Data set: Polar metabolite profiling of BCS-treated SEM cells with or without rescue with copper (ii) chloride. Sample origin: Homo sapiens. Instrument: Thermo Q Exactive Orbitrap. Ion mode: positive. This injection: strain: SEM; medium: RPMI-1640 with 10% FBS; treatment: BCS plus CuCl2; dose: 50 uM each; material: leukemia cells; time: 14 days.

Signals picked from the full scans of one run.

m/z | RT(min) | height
665.126 | 13.92 | 2.6e6
304.065 | 13.92 | 1.9e6
155.127 | 13.97 | 9.1e6
137.103 | 13.97 | 4.6e6
147.113 | 13.97 | 2.2e6
149.023 | 13.97 | 2.0e6
130.086 | 13.97 | 1.5e6
149.023 | 14.15 | 2.0e6
175.119 | 14.50 | 8.1e7
149.023 | 14.50 | 1.9e6
176.116 | 14.52 | 1.2e6
185.127 | 14.55 | 3.2e7
149.023 | 14.57 | 2.0e6
184.124 | 14.57 | 1.6e6
149.023 | 15.11 | 2.0e6
149.023 | 15.24 | 1.9e6
149.023 | 15.34 | 1.9e6
149.023 | 15.47 | 1.9e6
165.088 | 15.49 | 3.6e6
149.023 | 15.70 | 2.0e6
165.088 | 15.77 | 3.4e6
149.023 | 15.85 | 2.1e6
88.076 | 15.95 | 1.1e6
212.095 | 16.00 | 1.0e7
149.023 | 16.23 | 2.2e6
149.023 | 16.59 | 2.1e6
149.023 | 17.31 | 2.0e6
146.165 | 17.90 | 2.1e6
146.165 | 18.31 | 3.6e6
128.948 | 18.48 | 2.2e6
853.785 | 18.48 | 1.1e6
128.947 | 18.48 | 1.0e6
614.806 | 18.50 | 4.7e6
526.883 | 18.50 | 3.4e6
548.865 | 18.50 | 3.2e6
380.898 | 18.50 | 3.1e6
738.807 | 18.50 | 2.9e6
822.789 | 18.50 | 2.8e6
720.770 | 18.50 | 2.4e6
968.770 | 18.50 | 1.4e6
541.820 | 18.50 | 1.2e6
519.838 | 18.50 | 1.2e6
634.816 | 18.50 | 1.1e6
499.827 | 18.50 | 1.0e6
605.790 | 18.50 | 9.8e5
424.863 | 18.53 | 1.1e7
508.846 | 18.53 | 6.1e6
654.826 | 18.53 | 5.0e6
612.833 | 18.53 | 1.9e6
665.817 | 18.53 | 1.5e6
623.824 | 18.53 | 1.5e6
864.777 | 18.53 | 1.2e6
603.818 | 18.53 | 1.0e6
528.855 | 18.53 | 9.1e5
687.796 | 18.53 | 8.8e5
274.910 | 18.55 | 9.8e7
340.880 | 18.55 | 5.0e7
380.873 | 18.55 | 3.4e7
446.845 | 18.55 | 2.4e7
552.811 | 18.55 | 1.2e7
208.938 | 18.55 | 8.0e6
486.864 | 18.55 | 6.4e6
570.844 | 18.55 | 5.8e6
592.827 | 18.55 | 5.7e6
530.828 | 18.55 | 5.5e6
358.891 | 18.55 | 5.3e6
636.788 | 18.55 | 4.7e6
676.804 | 18.55 | 4.3e6
314.902 | 18.55 | 4.1e6
658.771 | 18.55 | 4.0e6
632.843 | 18.55 | 3.9e6
716.824 | 18.55 | 3.5e6
906.771 | 18.55 | 2.7e6
800.806 | 18.55 | 2.5e6
760.785 | 18.55 | 2.0e6
398.883 | 18.55 | 1.9e6
727.816 | 18.55 | 1.5e6
601.846 | 18.55 | 1.4e6
694.841 | 18.55 | 1.4e6
707.806 | 18.55 | 1.3e6
769.804 | 18.55 | 1.3e6
826.735 | 18.55 | 1.2e6
561.825 | 18.55 | 1.0e6
895.779 | 18.55 | 1.0e6
550.838 | 18.55 | 9.6e5
875.768 | 18.55 | 9.5e5
610.860 | 18.55 | 9.4e5
128.953 | 18.58 | 4.0e8
234.917 | 18.58 | 1.1e8
168.946 | 18.58 | 4.1e7
318.899 | 18.58 | 1.4e7
486.838 | 18.58 | 1.3e7
402.880 | 18.58 | 9.9e6
296.917 | 18.58 | 7.6e6
252.928 | 18.58 | 6.2e6
464.881 | 18.58 | 4.8e6
592.801 | 18.58 | 4.1e6
698.787 | 18.58 | 3.4e6
420.866 | 18.58 | 2.1e6
782.768 | 18.58 | 2.1e6
354.894 | 18.58 | 1.9e6
804.752 | 18.58 | 1.7e6
685.823 | 18.58 | 1.7e6
643.834 | 18.58 | 1.5e6
928.754 | 18.58 | 1.5e6
539.847 | 18.58 | 1.5e6
696.814 | 18.58 | 1.4e6
764.730 | 18.58 | 1.4e6
844.767 | 18.58 | 1.3e6
698.760 | 18.58 | 1.3e6
780.795 | 18.58 | 1.3e6
811.797 | 18.58 | 1.3e6
466.839 | 18.58 | 1.2e6
791.787 | 18.58 | 1.1e6
833.781 | 18.58 | 1.1e6
718.797 | 18.58 | 9.5e5
212.936 | 18.60 | 2.5e6
884.788 | 18.60 | 1.8e6
581.836 | 18.60 | 1.4e6
742.753 | 18.60 | 1.3e6
674.831 | 18.60 | 1.2e6
435.853 | 18.60 | 1.1e6
749.794 | 18.60 | 1.1e6
274.935 | 18.60 | 9.8e5
497.855 | 18.60 | 9.0e5
358.917 | 18.60 | 9.0e5
128.948 | 18.65 | 2.4e6
128.949 | 18.65 | 1.4e6
250.891 | 18.97 | 1.6e6
290.884 | 18.97 | 1.4e6
144.927 | 18.99 | 1.0e7
184.920 | 18.99 | 9.3e5
146.165 | 19.05 | 4.9e6
266.865 | 19.05 | 1.2e6
94.930 | 19.07 | 3.7e6
78.956 | 19.07 | 1.7e6
282.839 | 19.10 | 1.3e6
160.901 | 19.12 | 1.1e7
178.873 | 19.12 | 3.0e6
162.899 | 19.12 | 1.7e6
298.813 | 19.20 | 1.7e6
176.875 | 19.25 | 2.0e7
94.930 | 19.25 | 7.7e6
146.165 | 19.25 | 3.0e6
96.928 | 19.25 | 1.2e6
250.051 | 19.25 | 9.2e5
314.787 | 19.27 | 1.6e6
146.165 | 19.45 | 3.7e6
149.023 | 19.58 | 1.8e6
212.095 | 19.76 | 4.9e6
149.023 | 19.92 | 1.8e6
128.954 | 19.92 | 1.2e6
